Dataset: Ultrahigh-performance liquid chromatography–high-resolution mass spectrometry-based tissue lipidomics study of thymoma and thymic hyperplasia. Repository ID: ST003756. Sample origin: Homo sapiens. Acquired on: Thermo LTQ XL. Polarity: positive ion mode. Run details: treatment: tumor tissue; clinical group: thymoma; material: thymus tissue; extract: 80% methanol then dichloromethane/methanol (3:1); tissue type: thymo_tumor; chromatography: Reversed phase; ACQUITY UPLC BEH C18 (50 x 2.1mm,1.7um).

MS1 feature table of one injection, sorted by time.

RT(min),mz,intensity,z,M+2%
8.81,163.239,6.3e3,-,-
8.81,735.076,6.3e3,3,-
8.81,151.096,5.5e3,-,-
8.81,737.492,5.5e3,-,-
8.82,731.588,3.2e4,-,-
8.82,183.895,1.8e4,-,-
8.82,734.281,1.5e4,2,-
8.82,735.395,1.0e4,3,-
8.82,734.295,9.7e3,-,-
8.82,734.200,9.3e3,-,-
8.82,198.708,9.0e3,-,-
8.82,728.824,7.6e3,-,-
8.82,734.997,7.6e3,-,-
8.82,735.792,7.3e3,-,-
8.82,629.498,7.3e3,-,-
8.82,740.386,6.1e3,-,-
8.84,734.520,4.8e4,1,20
8.84,734.424,2.7e4,3,-
8.84,760.424,2.3e4,-,-
8.84,734.826,1.6e4,3,-
8.84,734.868,1.5e4,-,-
8.84,735.426,1.5e4,-,-
8.84,186.983,1.0e4,-,-
8.84,735.379,9.9e3,3,-
8.84,796.620,8.4e3,-,-
8.84,822.539,7.7e3,-,-
8.85,735.603,7.6e4,-,-
8.85,186.854,2.3e4,-,-
8.85,198.700,2.2e4,-,-
8.85,734.394,2.1e4,3,-
8.85,166.019,1.9e4,-,-
8.85,776.540,1.3e4,-,-
8.85,734.814,1.2e4,3,-
8.85,734.324,1.0e4,-,-
8.85,768.564,8.3e3,-,-
8.85,1125.351,7.5e3,-,-
8.87,798.597,6.3e4,1,-
8.87,760.489,2.9e4,1,-
8.87,760.397,2.3e4,2,-
8.87,794.801,1.6e4,-,-
